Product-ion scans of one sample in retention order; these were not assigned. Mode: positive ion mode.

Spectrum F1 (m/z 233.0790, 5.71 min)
{"ms2": {"95.0860": 7, "149.9866": 6, "158.1294": 8, "173.0775": 4, "185.0812": 4, "196.9686": 8, "201.9221": 7, "210.9670": 5, "216.9314": 3, "217.1076": 15, "217.1441": 13, "231.0916": 5, "233.0775": 100}}

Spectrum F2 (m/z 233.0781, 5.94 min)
{"ms2": {"153.0865": 5, "155.0717": 6, "183.9070": 4, "189.0825": 5, "191.9494": 4, "215.0184": 4, "215.1430": 4, "216.0434": 7, "216.0863": 5, "217.0332": 6, "217.1037": 13, "217.1373": 7, "217.1957": 7, "233.0772": 100}}

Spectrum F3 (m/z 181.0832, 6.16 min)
{"ms2": {"95.0840": 4, "111.0438": 3, "123.0462": 12, "123.0782": 6, "135.0044": 4, "143.9971": 5, "147.0814": 5, "148.9754": 4, "159.9706": 11, "163.1170": 4, "163.1531": 8, "165.1009": 6, "166.1083": 7, "181.0824": 100}}

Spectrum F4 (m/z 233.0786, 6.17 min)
{"ms2": {"111.0401": 3, "155.0686": 4, "173.0897": 5, "179.1061": 6, "214.0365": 6, "217.1218": 5, "217.1439": 14, "218.1119": 6, "233.0781": 100}}

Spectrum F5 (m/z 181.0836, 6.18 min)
{"ms2": {"123.0414": 11, "123.0772": 8, "128.9498": 3, "131.9793": 5, "140.0379": 5, "143.9894": 3, "144.0119": 6, "148.9755": 2, "162.0100": 4, "163.1134": 8, "164.1108": 3, "165.0912": 6, "177.9823": 4, "181.0815": 100}}

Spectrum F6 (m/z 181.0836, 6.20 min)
{"ms2": {"95.0457": 3, "123.0390": 21, "136.0165": 2, "139.0686": 2, "140.0447": 3, "159.9777": 3, "163.9393": 1, "165.0865": 3, "181.0844": 100}}

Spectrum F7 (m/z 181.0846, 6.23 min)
{"ms2": {"123.0401": 14, "125.9596": 4, "139.1102": 5, "140.9456": 5, "159.9700": 8, "163.1181": 6, "165.0460": 4, "177.9777": 3, "181.0839": 100}}

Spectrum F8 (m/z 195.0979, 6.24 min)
{"ms2": {"85.0670": 5, "105.0300": 4, "111.0794": 6, "123.0817": 4, "135.0461": 12, "136.0443": 6, "151.1339": 10, "159.0294": 5, "159.1370": 6, "177.0532": 5, "177.1037": 8, "179.0423": 8, "187.0982": 7, "195.0992": 100}}

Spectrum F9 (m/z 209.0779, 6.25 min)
{"ms2": {"99.0414": 3, "105.0319": 7, "123.0502": 8, "149.0586": 23, "151.1115": 11, "163.1084": 8, "173.0819": 9, "175.0991": 8, "177.0556": 8, "191.1100": 7, "193.0488": 8, "193.0941": 8, "193.1401": 18, "209.0782": 100}}

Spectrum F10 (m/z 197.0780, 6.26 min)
{"ms2": {"97.0598": 9, "123.0418": 11, "125.0189": 9, "140.0446": 3, "151.0336": 6, "153.1357": 13, "163.0706": 10, "174.9834": 6, "179.0888": 12, "181.1494": 14, "197.0775": 100}}

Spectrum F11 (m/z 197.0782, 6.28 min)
{"ms2": {"107.0882": 12, "123.0511": 9, "123.1132": 9, "125.0188": 9, "126.1337": 11, "129.9781": 12, "139.0708": 10, "151.0391": 8, "151.0736": 9, "155.1081": 8, "179.1032": 24, "180.0160": 8, "184.9650": 8, "197.0799": 100}}

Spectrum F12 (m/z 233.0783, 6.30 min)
{"ms2": {"107.0878": 4, "137.0985": 5, "148.0862": 4, "155.0995": 4, "160.0629": 2, "195.0580": 5, "197.0044": 4, "215.0503": 4, "215.0899": 5, "216.0561": 5, "217.1076": 16, "217.1439": 8, "233.0798": 100}}

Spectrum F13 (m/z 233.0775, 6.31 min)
{"ms2": {"101.0614": 3, "125.0955": 3, "143.1092": 3, "155.1078": 3, "163.0665": 3, "185.9855": 4, "197.1171": 2, "199.1346": 2, "199.1556": 3, "215.0269": 2, "215.1266": 1, "217.1059": 12, "217.1416": 3, "233.0792": 100}}

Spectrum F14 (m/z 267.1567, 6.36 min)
{"ms2": {"99.0404": 5, "115.0753": 8, "122.1024": 5, "125.0597": 6, "136.0675": 5, "145.1025": 6, "169.0466": 8, "189.0947": 6, "191.1042": 5, "209.0767": 5, "209.1176": 7, "248.1919": 5, "251.1886": 12, "267.1552": 100}}

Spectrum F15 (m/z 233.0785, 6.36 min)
{"ms2": {"101.0532": 2, "157.1023": 4, "167.0182": 3, "171.0977": 3, "173.0803": 3, "177.0089": 4, "197.0149": 3, "215.1624": 3, "216.1240": 3, "217.1078": 15, "217.1435": 10, "233.0786": 100}}

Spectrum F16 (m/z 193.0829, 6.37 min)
{"ms2": {"87.0458": 13, "101.0677": 10, "103.0777": 12, "107.0504": 14, "115.0774": 10, "117.0986": 12, "127.0416": 9, "128.0159": 12, "135.0397": 10, "143.0369": 9, "143.9554": 8, "157.0917": 13, "177.0571": 9, "193.0839": 100}}

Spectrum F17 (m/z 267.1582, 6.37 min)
{"ms2": {"99.0412": 10, "109.0875": 10, "115.0757": 7, "123.0840": 8, "160.0832": 11, "165.0884": 10, "183.0980": 14, "189.1233": 7, "195.0988": 8, "233.0839": 10, "249.0631": 9, "251.1837": 10, "251.2151": 9, "267.1555": 100}}

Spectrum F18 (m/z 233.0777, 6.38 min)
{"ms2": {"101.0552": 4, "175.0293": 5, "189.0860": 2, "199.1277": 3, "205.1221": 3, "210.9529": 3, "215.1280": 4, "217.0850": 4, "217.1051": 5, "217.1658": 3, "233.0782": 100}}

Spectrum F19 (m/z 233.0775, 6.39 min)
{"ms2": {"103.0736": 3, "127.1282": 2, "159.0772": 2, "161.0984": 3, "172.1428": 3, "173.0812": 2, "179.0081": 2, "180.9908": 2, "191.0006": 2, "199.1346": 2, "217.1054": 11, "217.1465": 8, "220.0291": 2, "233.0778": 100}}

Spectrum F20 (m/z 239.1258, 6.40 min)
{"ms2": {"80.9486": 19, "125.0182": 15, "139.0066": 15, "145.0831": 17, "163.0757": 35, "163.1541": 19, "165.0534": 14, "165.0889": 17, "181.0862": 18, "197.0072": 16, "222.1165": 11, "223.0875": 15, "223.1357": 12, "239.1245": 100}}

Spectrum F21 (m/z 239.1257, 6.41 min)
{"ms2": {"101.0613": 13, "105.0343": 13, "123.0796": 30, "133.0963": 14, "140.0453": 24, "163.0833": 27, "179.0699": 24, "181.0840": 19, "193.1176": 15, "203.0636": 13, "203.1189": 17, "220.1005": 15, "223.1118": 16, "239.1220": 100}}

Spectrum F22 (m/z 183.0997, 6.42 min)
{"ms2": {"93.0755": 8, "109.0636": 8, "109.1034": 7, "110.1057": 8, "123.0756": 8, "141.0844": 7, "142.9554": 9, "148.0820": 7, "148.9795": 8, "154.0596": 9, "159.9664": 14, "165.0900": 16, "177.9776": 17, "183.0993": 100}}

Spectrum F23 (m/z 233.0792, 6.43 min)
{"ms2": {"97.0663": 8, "105.0313": 3, "157.0832": 4, "169.9861": 2, "170.0862": 2, "181.1262": 2, "187.1392": 2, "190.9696": 2, "197.1168": 3, "213.0043": 3, "215.1636": 3, "217.1063": 5, "218.0767": 2, "233.0783": 100}}

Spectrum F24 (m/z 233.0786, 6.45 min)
{"ms2": {"101.0601": 4, "101.1062": 4, "102.0625": 3, "105.0314": 3, "111.0430": 3, "115.0740": 3, "123.0830": 4, "156.0872": 3, "173.0727": 3, "173.1543": 4, "187.0920": 3, "215.1472": 3, "217.1008": 3, "233.0782": 100}}

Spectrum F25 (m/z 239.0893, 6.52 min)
{"ms2": {"80.9461": 8, "82.9467": 8, "139.0332": 6, "146.0609": 9, "163.0713": 13, "179.0014": 6, "181.0834": 7, "181.1180": 10, "183.1040": 5, "193.0490": 8, "194.0634": 7, "198.1154": 6, "225.0538": 9, "239.0910": 100}}

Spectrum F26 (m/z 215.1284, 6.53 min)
{"ms2": {"93.0715": 6, "95.0904": 8, "97.0666": 7, "121.1027": 9, "123.0826": 8, "135.0841": 6, "155.1106": 7, "162.0980": 10, "173.0776": 4, "181.1245": 13, "182.1194": 8, "198.1474": 5, "213.1179": 9, "215.1250": 100}}

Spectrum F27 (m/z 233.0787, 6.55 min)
{"ms2": {"97.0630": 6, "124.0913": 5, "129.0682": 5, "151.1438": 5, "155.0694": 5, "158.0203": 3, "159.0788": 3, "173.0768": 4, "174.1244": 4, "175.0703": 3, "181.0881": 3, "217.1064": 16, "231.2487": 3, "233.0795": 100}}

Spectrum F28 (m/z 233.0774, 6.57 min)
{"ms2": {"97.0624": 6, "100.9895": 4, "125.0329": 6, "139.0731": 5, "189.1064": 2, "190.9692": 5, "193.1207": 3, "197.1513": 4, "205.1687": 4, "210.9838": 4, "216.1347": 6, "217.1063": 13, "217.1404": 8, "233.0797": 100}}

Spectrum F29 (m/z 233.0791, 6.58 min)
{"ms2": {"101.0577": 13, "147.0287": 2, "164.0741": 3, "194.0831": 2, "215.1197": 3, "215.1605": 2, "216.1278": 3, "217.1151": 2, "217.1420": 2, "218.1773": 3, "233.0782": 100}}

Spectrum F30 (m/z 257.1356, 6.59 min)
{"ms2": {"123.1158": 7, "142.1470": 8, "153.0889": 8, "161.1021": 7, "183.1379": 10, "187.1688": 7, "197.0737": 8, "211.1094": 6, "223.1614": 7, "225.0427": 8, "239.1221": 14, "239.2450": 6, "242.1353": 9, "257.1353": 100}}

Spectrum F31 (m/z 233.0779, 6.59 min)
{"ms2": {"117.0927": 7, "135.1350": 4, "139.0750": 4, "151.1520": 4, "168.0685": 3, "173.0783": 12, "181.0851": 4, "195.1340": 5, "216.0850": 4, "217.1052": 14, "217.1407": 5, "218.1099": 4, "233.0797": 100}}

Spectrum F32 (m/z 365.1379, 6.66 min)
{"ms2": {"101.0937": 3, "123.0401": 3, "145.0256": 2, "157.1209": 15, "175.1382": 3, "193.0440": 3, "193.1362": 2, "195.1543": 3, "215.1664": 2, "237.1130": 2, "320.9790": 3, "349.2610": 8, "363.2450": 3, "365.1359": 100}}

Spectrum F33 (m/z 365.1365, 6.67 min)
{"ms2": {"99.0808": 2, "101.0599": 3, "115.0752": 2, "117.0943": 5, "175.1295": 2, "204.9622": 2, "215.1628": 4, "226.9507": 2, "231.0606": 2, "231.1521": 2, "307.1584": 2, "317.1762": 2, "349.2643": 10, "365.1343": 100}}

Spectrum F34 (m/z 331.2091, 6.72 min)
{"ms2": {"113.0300": 3, "149.0606": 50, "150.0626": 2, "201.1514": 3, "263.0804": 2, "271.1480": 3, "273.1065": 3, "295.1845": 4, "295.2988": 3, "313.2906": 5, "315.1381": 5, "315.2052": 3, "329.1992": 7, "331.2092": 100}}

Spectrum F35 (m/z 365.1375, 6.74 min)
{"ms2": {"82.9429": 5, "102.0627": 5, "117.0879": 7, "149.0237": 6, "157.1178": 4, "163.0386": 5, "193.1572": 6, "243.1044": 4, "279.1591": 4, "296.1296": 4, "347.1889": 4, "347.2983": 5, "349.2604": 14, "365.1376": 100}}

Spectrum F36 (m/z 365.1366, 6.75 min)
{"ms2": {"117.0928": 3, "157.1248": 5, "159.0824": 3, "199.0680": 3, "218.1542": 3, "234.1692": 3, "243.0960": 7, "249.1010": 4, "251.1217": 4, "329.2303": 4, "349.1509": 3, "349.2198": 3, "349.2588": 12, "365.1373": 100}}

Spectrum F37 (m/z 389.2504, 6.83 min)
{"ms2": {"133.0968": 4, "175.0336": 4, "208.9164": 3, "240.0093": 3, "251.1202": 3, "253.0567": 4, "261.0234": 3, "276.1631": 4, "281.1795": 4, "293.1596": 3, "387.2075": 9, "387.2315": 11, "387.2780": 5, "389.2513": 100}}

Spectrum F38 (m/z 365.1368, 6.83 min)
{"ms2": {"99.0415": 3, "99.0831": 3, "100.0862": 3, "101.1192": 3, "137.0589": 3, "157.1198": 10, "161.0233": 4, "205.1407": 3, "223.0992": 3, "226.9508": 4, "237.1097": 4, "347.1820": 3, "363.1680": 4, "365.1353": 100}}

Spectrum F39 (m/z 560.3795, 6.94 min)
{"ms2": {"101.0245": 6, "103.0398": 12, "117.0937": 7, "123.0454": 6, "135.0796": 7, "235.0543": 7, "247.1998": 8, "247.2310": 6, "291.2296": 9, "292.2404": 6, "337.1040": 9, "417.2087": 9, "544.3679": 6, "560.3789": 100}}

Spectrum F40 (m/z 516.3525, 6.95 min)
{"ms2": {"103.0391": 9, "131.0642": 8, "133.0857": 11, "139.0736": 8, "175.0957": 9, "177.1304": 8, "247.2032": 13, "312.0074": 8, "373.1834": 29, "374.1930": 8, "375.2104": 8, "499.3303": 14, "500.3293": 9, "516.3516": 100}}

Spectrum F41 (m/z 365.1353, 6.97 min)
{"ms2": {"107.9695": 5, "111.0424": 4, "115.0723": 6, "159.0886": 5, "165.1249": 5, "279.9850": 8, "283.1504": 5, "294.9374": 5, "297.2288": 4, "298.8829": 5, "307.1887": 4, "349.2873": 4, "363.1737": 5, "365.1344": 100}}

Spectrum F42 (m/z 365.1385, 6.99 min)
{"ms2": {"98.0629": 5, "107.0656": 3, "115.1101": 4, "151.0833": 3, "165.9225": 4, "175.1314": 4, "205.1549": 4, "233.1763": 4, "237.1012": 3, "243.0934": 6, "363.0751": 4, "363.2145": 8, "363.2822": 5, "365.1350": 100}}

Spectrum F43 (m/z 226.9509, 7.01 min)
{"ms2": {"82.0699": 13, "82.9428": 10, "85.0626": 13, "90.9767": 100, "107.0997": 13, "110.0701": 14, "125.0974": 13, "139.0306": 14, "153.0899": 10, "158.9675": 20, "167.0717": 12, "191.1289": 9, "209.1181": 17, "209.1522": 18}}

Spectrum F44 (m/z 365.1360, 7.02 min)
{"ms2": {"117.0866": 5, "133.0871": 4, "157.1198": 7, "165.0778": 4, "171.0600": 4, "173.0219": 3, "183.0972": 4, "239.0927": 4, "245.1534": 6, "281.1370": 3, "363.1762": 5, "363.2121": 11, "363.2613": 6, "365.1356": 100}}

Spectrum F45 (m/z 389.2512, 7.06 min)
{"ms2": {"136.0725": 3, "175.0724": 4, "233.1188": 3, "247.0754": 5, "262.2598": 4, "288.0275": 3, "329.1487": 4, "335.1985": 4, "371.1571": 3, "371.2119": 3, "371.2390": 3, "387.2364": 11, "387.2666": 12, "389.2526": 100}}

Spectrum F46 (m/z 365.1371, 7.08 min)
{"ms2": {"99.0773": 6, "117.0911": 6, "146.1094": 5, "157.1268": 3, "158.9696": 4, "223.8900": 3, "231.0579": 4, "259.9354": 3, "263.0834": 5, "269.0591": 4, "320.7098": 4, "350.2514": 3, "363.3057": 3, "365.1371": 100}}

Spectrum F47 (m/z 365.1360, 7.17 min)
{"ms2": {"115.0743": 3, "117.0512": 3, "151.0976": 6, "175.1288": 2, "193.0867": 3, "226.9476": 6, "246.0223": 2, "279.1662": 2, "285.1817": 3, "305.1399": 3, "346.2183": 2, "347.2837": 3, "349.2594": 4, "365.1342": 100}}

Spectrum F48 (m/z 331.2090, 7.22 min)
{"ms2": {"88.9782": 3, "105.0333": 3, "125.1310": 3, "149.0602": 29, "149.1064": 2, "205.0837": 2, "239.2413": 3, "313.2725": 4, "314.2898": 3, "315.2935": 2, "329.1269": 3, "329.1935": 7, "329.2294": 4, "331.2083": 100}}

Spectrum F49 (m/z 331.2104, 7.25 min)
{"ms2": {"107.0794": 2, "149.0598": 23, "179.1120": 2, "184.8886": 2, "216.0502": 2, "216.8763": 2, "251.2359": 2, "273.1695": 2, "287.0668": 2, "311.2689": 2, "313.2758": 4, "314.2970": 3, "329.1894": 11, "331.2096": 100}}

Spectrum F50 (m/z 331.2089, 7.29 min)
{"ms2": {"95.0146": 2, "97.0982": 2, "137.1328": 3, "149.0604": 26, "155.0679": 2, "175.9519": 2, "247.8802": 2, "253.3179": 2, "267.1610": 2, "295.1396": 2, "313.2990": 2, "315.1181": 2, "329.1984": 3, "331.2115": 100}}

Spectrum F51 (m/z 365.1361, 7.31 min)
{"ms2": {"101.0592": 5, "109.0011": 5, "117.0913": 5, "151.0969": 5, "157.0822": 6, "158.9639": 5, "159.9682": 5, "163.0787": 5, "225.1100": 5, "226.9553": 11, "231.0941": 6, "243.0910": 5, "363.2125": 6, "365.1388": 100}}

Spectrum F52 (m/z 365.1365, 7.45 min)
{"ms2": {"90.9804": 4, "117.0893": 4, "147.0013": 4, "168.0382": 4, "184.8962": 4, "244.1218": 3, "251.0569": 4, "307.1848": 4, "309.1848": 4, "319.2884": 4, "345.2653": 3, "349.2605": 12, "363.1760": 6, "365.1353": 100}}

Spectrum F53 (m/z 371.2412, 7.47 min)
{"ms2": {"90.9732": 4, "169.0311": 6, "175.9573": 5, "181.1247": 4, "184.9928": 3, "216.9224": 3, "244.9337": 3, "315.1749": 4, "329.2010": 4, "330.1970": 4, "348.0051": 4, "369.2176": 10, "369.3180": 3, "371.2422": 100}}

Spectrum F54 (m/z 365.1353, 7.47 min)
{"ms2": {"99.0826": 6, "115.0756": 5, "179.0638": 5, "180.9597": 4, "221.0165": 4, "226.9524": 11, "249.1105": 4, "324.8120": 5, "347.3152": 5, "349.2652": 10, "350.2604": 6, "363.2146": 4, "363.3081": 8, "365.1377": 100}}

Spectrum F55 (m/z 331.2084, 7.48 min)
{"ms2": {"95.0814": 2, "107.0468": 2, "118.0862": 2, "125.0599": 2, "149.0621": 17, "150.0668": 2, "159.1203": 2, "197.0840": 2, "216.9210": 2, "313.2847": 2, "313.3104": 3, "329.2002": 2, "329.2336": 3, "331.2089": 100}}

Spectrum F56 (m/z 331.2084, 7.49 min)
{"ms2": {"97.1036": 2, "123.1178": 2, "149.0587": 32, "150.0616": 5, "162.9025": 3, "191.0386": 2, "216.9244": 2, "228.1259": 2, "244.9526": 2, "245.9993": 2, "265.1136": 2, "329.1504": 4, "329.1978": 4, "331.2089": 100}}

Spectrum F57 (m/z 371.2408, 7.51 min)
{"ms2": {"80.9458": 4, "107.9668": 4, "155.0701": 3, "178.0951": 4, "216.9246": 5, "226.9604": 4, "233.1078": 4, "299.3117": 3, "303.9439": 3, "329.2008": 8, "369.2330": 3, "369.2553": 4, "369.2929": 7, "371.2392": 100}}

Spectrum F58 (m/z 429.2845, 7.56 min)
{"ms2": {"148.9800": 2, "170.9650": 2, "205.0748": 2, "218.9341": 3, "226.9496": 12, "261.1087": 3, "265.1035": 2, "315.0380": 2, "324.3250": 7, "367.1556": 3, "387.2339": 3, "427.2203": 3, "427.2654": 5, "429.2840": 100}}

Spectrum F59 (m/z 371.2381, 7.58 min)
{"ms2": {"96.9203": 3, "119.0946": 4, "176.1377": 4, "181.0904": 4, "245.0754": 4, "254.8757": 5, "311.2190": 3, "313.1940": 4, "323.0627": 4, "325.2367": 3, "329.1913": 6, "369.1501": 4, "369.3482": 3, "371.2387": 100}}

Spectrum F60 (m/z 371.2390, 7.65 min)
{"ms2": {"116.0703": 5, "149.0647": 6, "161.0188": 4, "183.1045": 4, "227.1239": 4, "257.2091": 6, "291.1171": 4, "310.8828": 6, "329.1950": 6, "335.1090": 4, "369.1463": 6, "369.1883": 5, "369.2756": 5, "371.2383": 100}}

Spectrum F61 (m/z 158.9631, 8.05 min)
{"ms2": {"90.9757": 100, "126.0148": 17}}

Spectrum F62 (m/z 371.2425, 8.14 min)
{"ms2": {"80.9449": 4, "149.0152": 4, "160.9781": 4, "182.0854": 4, "184.8842": 4, "216.9203": 7, "219.9197": 4, "239.0793": 4, "284.1091": 4, "329.1928": 7, "369.1700": 4, "369.2598": 3, "369.2912": 4, "371.2439": 100}}

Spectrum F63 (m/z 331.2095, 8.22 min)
{"ms2": {"85.1011": 3, "90.9918": 3, "96.9220": 3, "107.9680": 3, "149.0601": 9, "149.0830": 3, "199.0688": 3, "203.1079": 2, "288.8283": 3, "302.8348": 3, "328.1939": 2, "329.1913": 11, "329.2546": 4, "331.2085": 100}}

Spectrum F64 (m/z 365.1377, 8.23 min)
{"ms2": {"80.9474": 9, "99.0800": 7, "132.9977": 9, "158.9591": 6, "184.8920": 10, "186.8889": 6, "226.9536": 6, "247.1367": 6, "293.0480": 8, "294.9544": 8, "329.1530": 7, "347.3726": 7, "349.2561": 10, "365.1363": 100}}

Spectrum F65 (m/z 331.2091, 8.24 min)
{"ms2": {"105.0328": 3, "107.9650": 4, "149.0611": 19, "150.0713": 2, "163.9072": 2, "185.0009": 2, "215.0576": 2, "271.1147": 2, "285.8173": 2, "295.1963": 2, "302.9686": 2, "329.1984": 5, "329.2279": 2, "331.2096": 100}}

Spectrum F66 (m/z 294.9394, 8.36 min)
{"ms2": {"90.9751": 23, "107.9613": 8, "143.1069": 8, "146.9153": 9, "158.9635": 30, "158.9984": 8, "194.0115": 7, "211.0286": 10, "211.9608": 7, "211.9948": 6, "225.1157": 7, "226.9519": 100, "227.9601": 10, "247.2009": 6}}

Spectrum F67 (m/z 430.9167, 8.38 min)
{"ms2": {"90.9763": 7, "135.0017": 2, "158.9657": 8, "216.9289": 4, "226.9206": 2, "226.9519": 28, "227.9561": 5, "235.0384": 3, "260.9375": 2, "293.1722": 2, "388.2389": 3, "398.2530": 3, "429.2849": 100, "429.3453": 4}}

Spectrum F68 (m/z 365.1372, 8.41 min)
{"ms2": {"90.9765": 8, "137.0610": 12, "177.0932": 10, "182.8966": 10, "184.8904": 24, "185.0928": 9, "226.9482": 21, "227.9443": 13, "252.1299": 8, "331.1980": 9, "349.2649": 18, "363.2167": 12, "363.2871": 11, "365.1372": 100}}

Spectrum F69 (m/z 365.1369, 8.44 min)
{"ms2": {"90.9761": 7, "96.9581": 6, "158.9626": 12, "173.1537": 7, "184.8908": 7, "208.8568": 6, "223.8862": 7, "226.9543": 23, "226.9872": 6, "242.8447": 8, "248.9997": 10, "250.8497": 7, "302.2105": 7, "365.1320": 100}}

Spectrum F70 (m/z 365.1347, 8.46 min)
{"ms2": {"90.9758": 17, "137.0914": 7, "151.0951": 7, "158.9637": 5, "161.0172": 7, "175.1355": 10, "182.8912": 7, "184.9197": 5, "226.9522": 11, "226.9910": 6, "320.0083": 7, "349.2515": 9, "363.2248": 6, "365.1338": 100}}

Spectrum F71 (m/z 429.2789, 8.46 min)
{"ms2": {"158.9607": 7, "161.0316": 3, "226.9481": 33, "235.8968": 3, "258.8206": 3, "285.1322": 3, "290.8253": 5, "296.8645": 3, "325.3275": 4, "371.1662": 5, "387.2342": 4, "427.2608": 7, "427.2999": 5, "429.2808": 100}}

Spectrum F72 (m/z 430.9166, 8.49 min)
{"ms2": {"90.9792": 3, "120.9899": 3, "158.9635": 8, "218.9198": 4, "226.9524": 45, "243.9500": 4, "292.9611": 3, "295.0836": 3, "295.1152": 3, "315.1256": 3, "387.2351": 10, "412.1272": 3, "428.2862": 3, "429.2820": 100}}

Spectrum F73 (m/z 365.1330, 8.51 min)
{"ms2": {"90.9759": 3, "117.0919": 3, "157.1188": 4, "158.9615": 5, "184.8976": 3, "193.0808": 4, "195.0974": 3, "226.9510": 15, "228.9540": 6, "251.1216": 4, "298.8631": 9, "298.9724": 5, "363.2113": 4, "365.1375": 100}}

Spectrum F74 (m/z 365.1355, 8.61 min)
{"ms2": {"153.0897": 4, "157.1236": 5, "158.9637": 13, "226.9529": 9, "228.9555": 3, "249.9358": 4, "250.8622": 3, "296.8615": 4, "307.2434": 3, "347.3539": 4, "349.2560": 12, "350.2641": 4, "363.1770": 5, "365.1355": 100}}

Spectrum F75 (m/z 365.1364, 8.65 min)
{"ms2": {"80.9478": 5, "90.9757": 3, "107.9558": 4, "157.1223": 3, "158.9641": 8, "175.1310": 3, "181.1557": 3, "250.8608": 4, "296.8641": 4, "349.2523": 11, "350.2965": 4, "363.1767": 4, "363.2162": 3, "365.1365": 100}}

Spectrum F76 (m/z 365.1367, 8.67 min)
{"ms2": {"90.9757": 5, "99.0814": 4, "158.9608": 6, "161.0201": 3, "193.0433": 3, "196.0999": 3, "226.9529": 11, "231.1379": 4, "231.1570": 3, "251.1301": 3, "261.1590": 3, "349.2552": 9, "363.2172": 3, "365.1371": 100}}

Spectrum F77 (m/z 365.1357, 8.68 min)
{"ms2": {"123.9383": 3, "158.9622": 2, "164.0406": 3, "193.1436": 3, "194.0063": 2, "217.1224": 3, "278.1758": 3, "291.0820": 2, "300.0345": 2, "349.2575": 8, "363.1370": 3, "363.1787": 4, "363.3127": 3, "365.1382": 100}}

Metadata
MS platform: maXis
Study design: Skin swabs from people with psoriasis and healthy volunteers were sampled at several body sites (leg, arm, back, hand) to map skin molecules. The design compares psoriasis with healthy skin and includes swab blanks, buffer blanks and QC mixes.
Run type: blank
Project: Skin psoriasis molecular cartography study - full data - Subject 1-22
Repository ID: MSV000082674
